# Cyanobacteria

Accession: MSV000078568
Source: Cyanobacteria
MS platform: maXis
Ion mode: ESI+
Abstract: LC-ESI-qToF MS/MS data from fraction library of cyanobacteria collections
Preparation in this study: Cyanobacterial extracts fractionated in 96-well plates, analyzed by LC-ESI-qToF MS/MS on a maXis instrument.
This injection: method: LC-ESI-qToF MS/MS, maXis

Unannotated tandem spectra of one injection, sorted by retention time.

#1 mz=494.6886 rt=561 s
[220.9391, 24%] [226.9497, 100%] [242.2824, 29%] [270.3139, 27%] [279.2318, 24%] [288.9245, 53%] [381.2957, 23%] [424.8936, 21%] [490.4930, 23%] [493.1405, 23%]

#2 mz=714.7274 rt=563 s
[128.9213, 58%] [158.9653, 63%] [189.1012, 85%] [193.0838, 95%] [226.9494, 61%] [249.1645, 72%] [261.1070, 100%] [321.1651, 85%] [342.2184, 62%] [558.2305, 65%]

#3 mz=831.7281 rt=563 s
[226.9551, 27%] [371.1674, 27%] [519.2936, 41%] [591.3177, 45%] [592.3338, 28%] [702.4208, 36%] [743.4321, 100%] [744.4295, 45%] [745.4426, 29%] [829.5125, 61%]

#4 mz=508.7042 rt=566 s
[207.8629, 44%] [256.2812, 59%] [306.8923, 100%] [439.8957, 46%] [441.2990, 44%] [443.7978, 55%] [464.1494, 45%] [474.4031, 46%] [490.3660, 53%] [498.9374, 51%]

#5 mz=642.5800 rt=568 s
[179.1748, 71%] [207.1438, 66%] [251.8101, 76%] [302.2052, 63%] [363.3308, 80%] [414.8210, 63%] [639.2807, 85%] [640.4440, 94%] [640.8872, 63%] [640.9526, 100%]

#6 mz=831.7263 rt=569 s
[426.2126, 28%] [430.8999, 26%] [499.3162, 26%] [519.2891, 32%] [522.5911, 34%] [580.3126, 22%] [593.3380, 25%] [703.3993, 100%] [704.4010, 38%] [813.5110, 42%]

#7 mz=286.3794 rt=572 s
[98.0968, 53%] [146.0490, 53%] [155.1953, 68%] [209.1361, 53%] [220.9372, 100%] [237.9992, 54%] [238.8748, 74%] [266.2738, 51%] [268.3055, 53%] [284.3059, 58%]

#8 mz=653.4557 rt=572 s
[407.2258, 53%] [465.2268, 77%] [503.2433, 85%] [508.2659, 53%] [521.2916, 68%] [522.2962, 62%] [575.2625, 73%] [577.2552, 57%] [620.4078, 100%] [635.2807, 64%]

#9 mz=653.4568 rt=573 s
[421.2367, 33%] [452.2146, 32%] [466.2304, 32%] [492.2159, 28%] [503.2425, 44%] [504.2507, 38%] [549.2849, 62%] [551.2621, 39%] [566.2850, 100%] [593.2711, 59%]

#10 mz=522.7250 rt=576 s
[216.9184, 36%] [226.9542, 31%] [270.3152, 100%] [388.8713, 29%] [423.8743, 29%] [488.3157, 33%] [506.5355, 31%] [519.2830, 35%] [520.4398, 30%] [520.5826, 41%]

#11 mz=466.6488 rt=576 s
[175.9588, 71%] [182.8959, 65%] [231.0762, 82%] [246.8619, 62%] [260.2336, 100%] [278.1265, 89%] [330.9111, 67%] [464.3644, 63%] [464.7804, 68%] [464.8490, 76%]

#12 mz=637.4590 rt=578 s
[362.9279, 20%] [459.2148, 35%] [549.2870, 32%] [559.2686, 100%] [560.2714, 19%] [561.2708, 22%] [587.2667, 40%] [588.2622, 38%] [619.2889, 47%] [620.3010, 20%]

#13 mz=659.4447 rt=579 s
[265.1645, 55%] [539.2026, 90%] [540.2218, 65%] [541.2139, 66%] [599.2535, 100%] [600.2628, 59%] [619.2828, 59%] [627.2550, 80%] [641.2687, 57%] [642.2676, 54%]

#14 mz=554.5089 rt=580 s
[109.1058, 57%] [254.2946, 53%] [313.2868, 58%] [517.3486, 49%] [543.3832, 48%] [544.3939, 57%] [551.3516, 74%] [551.8981, 48%] [552.3915, 100%] [552.9131, 51%]

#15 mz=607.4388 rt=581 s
[200.9537, 25%] [246.8681, 24%] [424.8825, 25%] [431.1778, 33%] [459.2067, 36%] [461.2302, 38%] [547.2729, 100%] [548.2761, 56%] [604.1749, 24%] [604.4439, 26%]

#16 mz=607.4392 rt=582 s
[210.1123, 16%] [433.2361, 20%] [448.2151, 17%] [460.2223, 21%] [461.2293, 20%] [547.2697, 100%] [548.2694, 39%] [549.2425, 22%] [568.9817, 16%] [579.2920, 21%]

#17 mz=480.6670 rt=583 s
[145.8999, 58%] [158.9681, 65%] [228.2630, 65%] [288.9171, 54%] [421.2935, 61%] [432.1232, 100%] [439.1331, 54%] [442.3033, 62%] [464.5274, 54%] [477.4814, 54%]

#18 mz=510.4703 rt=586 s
[135.1188, 7%] [166.0955, 8%] [226.9511, 7%] [256.3007, 6%] [270.3212, 6%] [371.1646, 6%] [499.8763, 7%] [508.2834, 7%] [508.5464, 85%] [508.5771, 100%]

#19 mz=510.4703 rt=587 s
[97.1058, 7%] [226.9487, 9%] [256.2683, 6%] [270.3142, 6%] [284.2941, 9%] [339.6870, 6%] [444.8544, 6%] [507.8059, 12%] [508.5450, 77%] [508.5789, 100%]

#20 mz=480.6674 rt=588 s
[123.1100, 75%] [167.0865, 68%] [206.8028, 74%] [207.0375, 74%] [257.3077, 67%] [259.2839, 96%] [288.9233, 93%] [455.2208, 100%] [478.3808, 72%] [478.5331, 79%]

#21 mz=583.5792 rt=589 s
[65.0473, 36%] [117.0707, 35%] [128.0844, 37%] [185.8945, 36%] [231.1679, 50%] [285.2318, 37%] [335.2543, 100%] [337.2664, 50%] [457.3371, 38%] [565.4369, 42%]

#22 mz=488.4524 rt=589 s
[121.1026, 100%] [226.9531, 72%] [319.1417, 72%] [399.2181, 71%] [418.8824, 84%] [420.3047, 67%] [477.8499, 69%] [485.3469, 75%] [485.4740, 71%] [485.8555, 77%]

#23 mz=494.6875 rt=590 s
[158.9677, 30%] [226.9479, 100%] [242.2883, 37%] [331.1491, 35%] [390.9761, 28%] [425.1399, 38%] [428.2264, 37%] [447.8891, 28%] [487.8088, 26%] [492.2926, 27%]

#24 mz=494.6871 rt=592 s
[165.1350, 23%] [184.8868, 17%] [207.1635, 16%] [226.9527, 100%] [242.2824, 29%] [270.3161, 24%] [362.9093, 19%] [455.7982, 17%] [460.2779, 18%] [492.5437, 29%]

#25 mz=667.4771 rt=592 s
[362.9253, 79%] [421.2379, 53%] [452.2201, 64%] [503.2430, 100%] [522.2980, 66%] [549.2812, 95%] [550.3312, 55%] [566.2844, 96%] [567.2832, 66%] [575.2614, 58%]

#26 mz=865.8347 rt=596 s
[131.0718, 67%] [157.1043, 66%] [216.1566, 69%] [226.9471, 100%] [358.3600, 94%] [430.9184, 77%] [524.8235, 72%] [660.7891, 95%] [734.8552, 67%] [840.8436, 79%]

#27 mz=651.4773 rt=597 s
[485.2302, 37%] [499.2126, 30%] [503.2482, 26%] [559.2674, 100%] [560.2706, 43%] [561.2822, 40%] [587.2614, 31%] [588.2601, 31%] [633.3049, 47%] [634.3008, 28%]

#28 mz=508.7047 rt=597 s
[226.9470, 90%] [242.2841, 71%] [256.2670, 71%] [281.1835, 66%] [284.2979, 97%] [306.8914, 71%] [346.7788, 79%] [435.7901, 74%] [439.1884, 81%] [506.5711, 100%]

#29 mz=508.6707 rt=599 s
[210.1145, 63%] [226.9653, 55%] [246.1206, 57%] [257.2689, 65%] [259.2898, 53%] [285.3033, 100%] [306.8832, 59%] [317.9089, 60%] [355.2025, 69%] [489.8053, 65%]

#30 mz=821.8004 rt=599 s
[90.0753, 47%] [146.9828, 48%] [226.9548, 100%] [233.0788, 61%] [264.2795, 53%] [492.7733, 61%] [519.3625, 49%] [607.8216, 54%] [776.9938, 48%] [817.5498, 53%]

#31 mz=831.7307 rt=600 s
[226.9520, 82%] [362.9233, 37%] [443.1886, 35%] [497.3113, 68%] [703.4413, 45%] [704.4285, 53%] [705.4172, 80%] [706.4171, 54%] [785.4766, 100%] [786.4840, 33%]

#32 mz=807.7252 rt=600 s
[158.9604, 68%] [226.9540, 99%] [271.1842, 46%] [301.0883, 100%] [391.2781, 53%] [461.3656, 47%] [569.3298, 63%] [569.3728, 53%] [598.3630, 47%] [625.3821, 53%]

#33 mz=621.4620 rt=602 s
[447.2173, 12%] [449.2538, 10%] [460.2210, 24%] [461.2371, 16%] [533.2529, 17%] [561.2839, 100%] [562.2914, 42%] [589.2807, 12%] [593.2802, 14%] [594.3179, 13%]

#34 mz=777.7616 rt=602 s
[158.9587, 85%] [182.1505, 76%] [200.9557, 72%] [226.9498, 91%] [233.1760, 71%] [303.1559, 65%] [305.1709, 100%] [405.2948, 65%] [521.3094, 66%] [735.5012, 65%]

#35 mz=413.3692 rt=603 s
[93.0914, 40%] [109.1034, 33%] [158.9735, 57%] [301.1352, 52%] [303.1588, 38%] [341.9343, 43%] [372.1642, 49%] [410.4703, 100%] [411.3179, 59%] [411.4795, 57%]

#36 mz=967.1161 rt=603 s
[109.0992, 8%] [226.9506, 10%] [361.0424, 8%] [494.5655, 100%] [495.2993, 58%] [495.5660, 57%] [496.3075, 26%] [496.5630, 13%] [831.5273, 11%] [912.2585, 8%]

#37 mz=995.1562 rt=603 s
[226.9517, 13%] [243.9453, 9%] [294.9432, 6%] [443.4447, 8%] [522.5981, 100%] [523.5973, 37%] [524.6046, 14%] [927.8531, 8%] [933.7960, 7%] [943.4456, 7%]

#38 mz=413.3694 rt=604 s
[109.1008, 100%] [129.9849, 25%] [151.1463, 25%] [184.8917, 28%] [185.7802, 34%] [199.1434, 32%] [295.0729, 29%] [301.1488, 57%] [371.1632, 70%] [410.4716, 61%]

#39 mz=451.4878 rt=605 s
[149.1350, 42%] [173.0432, 47%] [226.9502, 42%] [247.2204, 51%] [259.0270, 48%] [284.8079, 42%] [384.0663, 51%] [395.2912, 56%] [413.2659, 100%] [431.2325, 63%]

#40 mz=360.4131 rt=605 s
[158.9641, 35%] [181.1931, 49%] [226.9509, 100%] [240.1947, 36%] [265.1567, 57%] [304.1960, 37%] [314.8511, 38%] [358.2311, 40%] [358.3743, 35%] [358.4006, 48%]

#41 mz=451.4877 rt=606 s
[209.0892, 68%] [255.1257, 88%] [313.0710, 93%] [381.2974, 70%] [384.8313, 100%] [385.1709, 73%] [393.7426, 89%] [413.2690, 82%] [439.4525, 79%] [449.2203, 88%]

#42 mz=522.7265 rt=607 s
[184.8869, 64%] [217.9301, 51%] [265.2773, 53%] [268.3029, 43%] [270.3131, 100%] [294.1414, 51%] [322.8635, 47%] [338.2035, 44%] [493.9058, 51%] [520.5801, 64%]

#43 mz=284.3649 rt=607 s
[92.9975, 72%] [96.1007, 58%] [130.9853, 66%] [147.0121, 67%] [181.0779, 58%] [214.2129, 67%] [224.1241, 64%] [262.9040, 82%] [266.2836, 100%] [267.2838, 55%]

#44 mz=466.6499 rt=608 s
[141.1657, 44%] [169.0546, 55%] [193.0175, 39%] [242.2816, 100%] [314.1674, 36%] [331.2327, 37%] [346.2495, 50%] [429.7722, 38%] [452.4361, 51%] [464.2478, 46%]

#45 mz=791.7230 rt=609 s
[226.9544, 100%] [331.2910, 67%] [362.9308, 86%] [389.8525, 69%] [494.5698, 87%] [535.2915, 99%] [536.2976, 77%] [612.4686, 68%] [663.9588, 71%] [773.5216, 76%]

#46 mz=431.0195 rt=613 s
[86.0263, 7%] [90.9794, 10%] [158.9627, 21%] [172.1133, 7%] [221.8928, 7%] [226.9516, 100%] [295.1013, 7%] [425.2349, 7%] [428.9561, 10%] [429.2447, 7%]

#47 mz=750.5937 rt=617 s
[214.1607, 11%] [226.9570, 14%] [341.0197, 13%] [709.3799, 100%] [710.3778, 36%] [711.3828, 41%] [712.3888, 20%] [713.3815, 11%] [747.8459, 11%] [748.8345, 15%]

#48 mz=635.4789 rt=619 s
[226.9489, 25%] [362.9316, 21%] [430.9129, 34%] [461.2342, 20%] [533.2532, 32%] [534.2619, 23%] [561.2834, 100%] [562.2878, 30%] [563.3036, 45%] [564.3095, 19%]

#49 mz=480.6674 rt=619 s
[119.9559, 90%] [185.0168, 86%] [246.1244, 100%] [271.3229, 96%] [301.7900, 98%] [306.8471, 84%] [441.2866, 84%] [442.3028, 100%] [464.5268, 96%] [478.2851, 84%]

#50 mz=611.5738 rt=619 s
[226.9570, 100%] [277.1813, 60%] [284.2719, 52%] [309.2812, 63%] [362.9362, 56%] [405.8490, 66%] [461.9018, 52%] [473.8271, 51%] [608.4122, 51%] [609.9542, 56%]

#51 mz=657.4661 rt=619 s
[158.9629, 64%] [211.9969, 54%] [216.9197, 70%] [226.9503, 64%] [252.8738, 67%] [282.3162, 59%] [311.2929, 63%] [362.9172, 100%] [461.0513, 57%] [498.3467, 61%]

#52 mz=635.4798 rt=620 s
[158.9624, 30%] [226.9507, 100%] [362.9262, 56%] [430.9100, 64%] [461.2365, 30%] [498.9003, 28%] [561.2888, 70%] [562.2889, 41%] [563.3001, 63%] [633.4249, 40%]

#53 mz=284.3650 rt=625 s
[77.8957, 79%] [107.0825, 100%] [108.0586, 75%] [124.9691, 73%] [156.1008, 79%] [217.0878, 88%] [243.1304, 85%] [246.0367, 77%] [259.1332, 100%] [263.8919, 73%]

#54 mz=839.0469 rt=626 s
[226.9512, 100%] [360.9559, 10%] [362.9263, 60%] [363.8952, 11%] [430.9160, 37%] [430.9647, 10%] [498.9054, 12%] [566.8845, 21%] [702.8593, 29%] [835.9924, 10%]

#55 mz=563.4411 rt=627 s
[158.9625, 51%] [226.9519, 46%] [294.9417, 36%] [362.9242, 100%] [430.9156, 47%] [436.2722, 36%] [447.2170, 35%] [535.2666, 38%] [535.3056, 45%] [561.3975, 35%]

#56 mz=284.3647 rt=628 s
[107.0826, 80%] [141.9825, 78%] [152.9698, 70%] [201.9844, 67%] [216.9269, 100%] [226.9539, 74%] [282.7040, 65%]

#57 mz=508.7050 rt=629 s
[226.9523, 97%] [256.2663, 100%] [257.2664, 87%] [257.2952, 99%] [363.3570, 74%] [371.1590, 87%] [430.9364, 68%] [452.6649, 71%] [466.9099, 69%] [506.5215, 75%]

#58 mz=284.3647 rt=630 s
[182.1888, 85%] [187.8777, 73%] [202.8705, 73%] [215.0585, 100%] [266.2906, 83%] [282.1625, 77%]

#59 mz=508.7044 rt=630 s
[170.0937, 59%] [226.9461, 70%] [256.2639, 100%] [284.2996, 55%] [286.3086, 65%] [442.8680, 49%] [476.3730, 51%] [479.7837, 56%] [505.3313, 61%] [506.5638, 49%]

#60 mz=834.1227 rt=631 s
[226.9520, 85%] [358.1534, 17%] [430.8375, 12%] [494.5664, 100%] [495.5688, 41%] [566.8844, 14%] [702.8702, 14%] [747.4594, 20%] [770.8328, 12%] [832.5385, 12%]

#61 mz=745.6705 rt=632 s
[155.9640, 5%] [200.9493, 7%] [226.9460, 8%] [362.9216, 13%] [472.8954, 7%] [494.5567, 9%] [573.0454, 5%] [709.3777, 100%] [710.3854, 7%] [710.4442, 8%]

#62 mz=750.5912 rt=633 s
[158.9617, 3%] [226.9525, 6%] [494.5653, 4%] [693.3445, 5%] [709.3800, 100%] [709.4794, 3%] [710.3840, 38%] [711.3798, 54%] [712.3824, 17%] [713.3862, 5%]

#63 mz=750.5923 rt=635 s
[158.9631, 3%] [226.9566, 2%] [653.3346, 2%] [693.3452, 4%] [709.3794, 100%] [710.3818, 44%] [711.3768, 52%] [712.3817, 21%] [713.3843, 5%]

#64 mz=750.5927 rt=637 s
[226.9517, 4%] [693.3494, 6%] [695.3485, 4%] [709.3788, 100%] [710.3813, 61%] [711.3770, 61%] [712.3821, 26%] [713.3815, 7%] [746.8391, 3%] [747.8488, 4%]

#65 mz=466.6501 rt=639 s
[184.8893, 79%] [204.0393, 73%] [226.9511, 100%] [392.2281, 75%] [428.3582, 75%] [439.2944, 79%] [447.4092, 82%] [463.7759, 80%] [464.2780, 88%] [465.0751, 73%]

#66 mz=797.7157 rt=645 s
[185.0408, 22%] [226.9517, 33%] [320.8676, 22%] [335.2581, 30%] [430.9078, 22%] [495.5558, 18%] [509.5590, 18%] [519.2926, 100%] [520.2878, 29%] [592.8117, 24%]

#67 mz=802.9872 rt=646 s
[226.9546, 15%] [498.9095, 10%] [520.2963, 13%] [521.2964, 20%] [522.6055, 8%] [634.8779, 12%] [770.8560, 11%] [798.5196, 26%] [799.5209, 100%] [800.5287, 38%]

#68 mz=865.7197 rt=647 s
[511.3454, 3%] [519.2909, 15%] [520.2935, 8%] [559.2850, 3%] [797.5172, 100%] [798.5205, 37%] [799.5170, 11%] [800.5243, 7%] [819.4960, 5%] [849.0840, 3%]

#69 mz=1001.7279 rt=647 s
[226.9517, 28%] [282.0614, 13%] [456.8534, 15%] [494.5631, 21%] [519.2880, 18%] [559.2889, 12%] [797.5184, 100%] [798.5205, 64%] [799.5140, 12%] [955.4785, 28%]

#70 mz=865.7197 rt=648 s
[384.2734, 3%] [519.2914, 20%] [520.2939, 6%] [521.2964, 5%] [607.4002, 3%] [797.5154, 100%] [798.5219, 38%] [799.5281, 8%] [819.4987, 7%] [820.5049, 7%]

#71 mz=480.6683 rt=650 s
[226.2527, 61%] [226.9513, 100%] [230.0665, 79%] [241.2415, 65%] [242.2840, 74%] [270.3074, 58%] [343.1387, 76%] [471.3089, 79%] [478.2802, 76%] [478.4912, 65%]

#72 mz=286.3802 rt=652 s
[140.1083, 55%] [156.1826, 55%] [159.1356, 59%] [169.0050, 68%] [218.9265, 55%] [245.8927, 72%] [268.2969, 91%] [284.2300, 65%] [284.2941, 100%] [284.3274, 74%]

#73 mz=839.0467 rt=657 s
[158.9615, 23%] [226.9522, 100%] [227.9518, 16%] [362.9292, 32%] [430.9123, 24%] [498.8971, 49%] [566.8865, 36%] [567.8915, 17%] [634.8696, 22%] [702.8591, 34%]

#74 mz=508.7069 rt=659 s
[226.9476, 100%] [234.1131, 40%] [256.2589, 64%] [257.3108, 42%] [336.9311, 32%] [375.9415, 30%] [413.2748, 35%] [441.2908, 60%] [442.3075, 36%] [469.3501, 32%]

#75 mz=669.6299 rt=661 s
[99.0803, 27%] [214.1486, 27%] [226.9518, 100%] [362.9290, 31%] [430.9185, 43%] [498.8994, 45%] [653.4227, 27%] [666.9921, 28%] [667.4039, 27%] [667.4880, 51%]

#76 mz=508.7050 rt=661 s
[94.0673, 49%] [226.9581, 95%] [242.2887, 55%] [284.3250, 71%] [317.3277, 58%] [371.1653, 56%] [439.1461, 77%] [464.2901, 53%] [506.5282, 52%] [506.5672, 100%]

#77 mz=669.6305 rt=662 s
[158.9653, 48%] [226.9513, 100%] [243.1668, 22%] [312.2934, 19%] [362.9274, 43%] [430.9136, 27%] [432.9227, 19%] [531.8382, 19%] [666.4743, 31%] [667.4755, 23%]

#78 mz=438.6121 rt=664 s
[113.1407, 78%] [134.0865, 58%] [214.2649, 88%] [242.2868, 74%] [284.2895, 64%] [286.3077, 64%] [330.9858, 67%] [371.1613, 100%] [372.1700, 64%] [436.2300, 59%]

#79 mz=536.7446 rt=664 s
[226.9469, 47%] [232.1382, 51%] [251.8028, 47%] [264.2634, 45%] [284.3227, 66%] [285.3355, 48%] [363.8010, 51%] [471.7924, 49%] [520.5750, 100%] [534.5973, 57%]

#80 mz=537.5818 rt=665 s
[268.9744, 57%] [280.2901, 57%] [284.2924, 100%] [303.1529, 66%] [309.8898, 67%] [438.4918, 56%] [489.8324, 57%] [492.5424, 72%] [493.5536, 82%] [521.5775, 56%]

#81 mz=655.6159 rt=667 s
[159.9632, 36%] [174.1577, 35%] [185.1302, 36%] [200.9561, 40%] [226.9499, 100%] [255.1260, 42%] [283.3363, 36%] [302.1838, 40%] [602.4240, 37%] [653.4242, 44%]

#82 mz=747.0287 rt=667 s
[226.9498, 8%] [430.9028, 4%] [494.5590, 4%] [505.2230, 4%] [693.3390, 4%] [694.3508, 4%] [709.3792, 100%] [710.3823, 43%] [711.3773, 29%] [744.8359, 7%]

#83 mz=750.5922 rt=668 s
[158.9604, 2%] [226.9473, 4%] [494.5602, 3%] [693.3497, 6%] [702.8618, 2%] [709.3810, 100%] [710.3839, 37%] [711.3800, 45%] [712.3837, 16%] [713.3962, 4%]

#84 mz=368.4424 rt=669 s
[201.1233, 12%] [221.8489, 10%] [282.3155, 100%] [283.3201, 17%] [299.3176, 11%] [308.3367, 14%] [309.3344, 17%] [326.3408, 76%] [328.3539, 15%] [366.3412, 10%]

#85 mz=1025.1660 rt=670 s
[158.9633, 12%] [226.9500, 31%] [280.9712, 7%] [430.9143, 8%] [432.9058, 7%] [494.5640, 100%] [495.5703, 15%] [498.9032, 8%] [522.5989, 7%] [774.1775, 7%]

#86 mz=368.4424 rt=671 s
[234.0678, 17%] [252.8737, 13%] [258.0106, 13%] [281.0872, 14%] [282.3150, 100%] [283.3173, 24%] [284.3311, 14%] [308.3284, 29%] [326.3404, 83%] [327.3485, 26%]

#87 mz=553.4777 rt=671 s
[268.9651, 7%] [282.3163, 8%] [497.2766, 100%] [498.2808, 26%] [499.2805, 9%] [515.2730, 7%] [550.6276, 33%] [551.3474, 10%] [551.3979, 15%] [551.6266, 19%]

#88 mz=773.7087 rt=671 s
[158.9632, 54%] [226.9504, 100%] [362.9238, 33%] [430.9114, 31%] [431.9159, 29%] [493.2842, 48%] [496.2895, 29%] [498.9008, 44%] [519.2923, 42%] [566.8895, 45%]

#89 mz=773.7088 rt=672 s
[158.9647, 51%] [226.9502, 100%] [430.9173, 64%] [494.2893, 38%] [495.2858, 24%] [498.9022, 59%] [519.2940, 24%] [521.3062, 23%] [566.8842, 45%] [634.8665, 41%]

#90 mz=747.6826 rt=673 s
[200.9526, 8%] [226.9486, 20%] [362.9318, 8%] [494.5673, 9%] [497.3044, 8%] [709.3781, 100%] [710.3832, 59%] [711.3797, 39%] [744.8235, 12%] [745.8347, 17%]

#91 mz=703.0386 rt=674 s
[158.9615, 33%] [208.1384, 11%] [226.9491, 55%] [362.9246, 33%] [430.9144, 100%] [431.9139, 13%] [498.8998, 21%] [566.8884, 13%] [669.9651, 15%] [670.9800, 10%]

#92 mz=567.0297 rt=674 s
[90.9653, 10%] [158.9634, 37%] [226.9516, 100%] [294.9380, 56%] [362.9270, 60%] [363.9275, 10%] [430.9124, 50%] [431.9200, 9%] [498.9225, 10%] [525.3528, 10%]

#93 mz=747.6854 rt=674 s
[226.9521, 12%] [491.2630, 13%] [492.2646, 7%] [494.5685, 6%] [497.3135, 7%] [709.3799, 100%] [710.3860, 42%] [711.3803, 35%] [712.3748, 18%] [744.8216, 9%]

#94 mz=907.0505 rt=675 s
[158.9671, 22%] [226.9514, 100%] [264.1828, 13%] [362.9230, 33%] [430.9141, 36%] [566.8914, 22%] [634.8719, 16%] [702.8667, 23%] [770.8487, 18%] [904.5587, 18%]

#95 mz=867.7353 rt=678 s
[226.9506, 31%] [430.9096, 9%] [498.8962, 10%] [521.3078, 14%] [566.8756, 14%] [799.5317, 100%] [800.5389, 54%] [801.5270, 23%] [802.5518, 13%] [822.5247, 14%]

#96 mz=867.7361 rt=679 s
[158.9619, 11%] [226.9511, 35%] [430.9124, 11%] [498.9022, 13%] [519.2770, 11%] [702.8578, 15%] [799.5314, 100%] [800.5309, 44%] [801.5479, 13%] [822.5237, 13%]

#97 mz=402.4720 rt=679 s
[120.0975, 17%] [132.0820, 24%] [150.0908, 100%] [151.1006, 17%] [187.1172, 17%] [234.1619, 15%] [254.0974, 13%] [322.9598, 15%] [335.1549, 14%] [400.3221, 18%]

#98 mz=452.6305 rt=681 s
[175.1095, 86%] [183.8627, 86%] [226.2497, 80%] [258.7073, 78%] [310.3488, 78%] [384.1216, 100%] [385.1718, 90%] [405.8243, 80%] [432.4736, 84%] [434.7565, 90%]

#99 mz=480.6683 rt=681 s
[221.1936, 71%] [243.9404, 75%] [276.9524, 85%] [281.3036, 71%] [323.1743, 69%] [326.3367, 80%] [428.2181, 76%] [441.2935, 100%] [442.1765, 81%] [479.0508, 69%]

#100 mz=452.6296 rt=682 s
[180.9846, 100%] [209.0405, 52%] [226.9465, 61%] [261.0340, 66%] [313.2157, 54%] [345.7089, 50%] [389.9815, 60%] [397.7881, 57%] [405.1754, 49%] [413.2735, 52%]

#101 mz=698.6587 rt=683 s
[226.9517, 100%] [362.9246, 26%] [430.9135, 87%] [498.9043, 26%] [532.8491, 16%] [566.8903, 34%] [634.8832, 14%] [696.0010, 14%] [696.5088, 21%] [698.6503, 15%]

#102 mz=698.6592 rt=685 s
[158.9623, 38%] [226.9531, 100%] [362.9218, 31%] [430.9150, 54%] [498.9013, 36%] [566.8863, 41%] [634.9316, 14%] [696.5210, 14%] [697.0234, 15%] [698.6564, 25%]

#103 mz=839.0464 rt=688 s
[226.9522, 100%] [227.9585, 16%] [294.9359, 11%] [362.9261, 30%] [430.9101, 32%] [566.8898, 72%] [634.8737, 17%] [702.8635, 22%] [770.8451, 19%] [836.5173, 12%]

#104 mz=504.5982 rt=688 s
[184.8896, 19%] [249.1050, 19%] [252.8765, 19%] [265.2483, 19%] [268.2770, 19%] [363.1788, 24%] [371.1677, 74%] [443.3537, 23%] [502.3408, 21%] [502.4947, 100%]

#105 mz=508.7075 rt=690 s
[158.9600, 64%] [226.9533, 49%] [256.2903, 46%] [284.3283, 43%] [369.1974, 45%] [371.1582, 100%] [373.1687, 43%] [464.9933, 43%] [469.3263, 66%] [470.3371, 83%]

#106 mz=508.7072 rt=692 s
[97.0999, 91%] [226.9535, 79%] [257.2650, 85%] [270.3336, 65%] [308.8189, 85%] [365.2666, 67%] [371.1624, 100%] [439.1442, 96%] [469.3629, 91%] [506.4557, 73%]

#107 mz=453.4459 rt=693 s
[187.0354, 100%] [226.9548, 48%] [259.0140, 23%] [271.3190, 24%] [302.1696, 23%] [385.1905, 24%] [386.1830, 24%] [420.3450, 25%] [451.2088, 30%] [451.7541, 23%]

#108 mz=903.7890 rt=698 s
[158.9617, 22%] [226.9491, 100%] [294.9408, 18%] [362.9226, 44%] [498.8979, 19%] [547.2646, 23%] [566.8920, 25%] [575.2690, 21%] [576.2713, 22%] [634.8751, 29%]

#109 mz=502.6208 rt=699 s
[158.9675, 23%] [226.9480, 100%] [287.3153, 21%] [362.9275, 47%] [363.9276, 28%] [388.8535, 37%] [467.7932, 20%] [481.0340, 22%] [499.3606, 31%] [500.5203, 42%]

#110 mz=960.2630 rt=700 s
[158.9625, 10%] [226.9497, 14%] [280.2666, 5%] [311.2907, 6%] [478.3279, 5%] [480.5119, 100%] [481.5169, 26%] [482.5190, 9%] [503.2478, 7%] [536.2708, 5%]

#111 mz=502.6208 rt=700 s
[226.9505, 100%] [227.9512, 61%] [228.9526, 58%] [243.9342, 37%] [260.8878, 47%] [265.9576, 41%] [275.1338, 51%] [320.8659, 72%] [388.8461, 51%] [500.5215, 92%]

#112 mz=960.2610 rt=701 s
[158.9611, 29%] [174.9461, 11%] [226.9513, 36%] [259.0880, 10%] [277.1374, 11%] [362.9253, 21%] [480.5140, 100%] [481.5150, 40%] [957.9602, 9%] [958.7217, 12%]

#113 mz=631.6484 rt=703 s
[158.9626, 33%] [226.9513, 100%] [272.1912, 12%] [294.9407, 14%] [358.1483, 11%] [362.9254, 83%] [390.2440, 12%] [430.9108, 68%] [498.9000, 37%] [628.6232, 14%]

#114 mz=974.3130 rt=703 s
[158.9655, 15%] [226.9503, 81%] [294.9384, 14%] [362.9285, 46%] [430.9137, 33%] [494.5644, 100%] [495.5681, 54%] [496.5681, 20%] [566.8920, 20%] [770.8508, 17%]

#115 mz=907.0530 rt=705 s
[226.9506, 100%] [294.9399, 24%] [362.9259, 42%] [430.9187, 44%] [498.8992, 32%] [576.2635, 24%] [634.8672, 27%] [770.8480, 22%] [903.5522, 20%] [904.5600, 36%]

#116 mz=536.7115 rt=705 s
[102.0912, 18%] [121.1001, 17%] [226.9495, 29%] [265.9588, 24%] [282.2783, 33%] [284.2938, 100%] [483.5370, 17%] [520.5783, 22%] [533.8361, 18%] [534.3412, 25%]

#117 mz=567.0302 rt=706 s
[158.9630, 78%] [217.1988, 13%] [226.9504, 81%] [294.9414, 20%] [298.3115, 11%] [362.9261, 100%] [363.9354, 16%] [430.9135, 49%] [492.5566, 11%] [545.8456, 11%]

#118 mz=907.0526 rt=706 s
[226.9508, 100%] [294.9390, 14%] [362.9282, 20%] [430.9123, 27%] [498.8914, 17%] [566.8983, 16%] [634.8747, 18%] [702.8629, 11%] [770.8520, 18%] [903.5662, 19%]
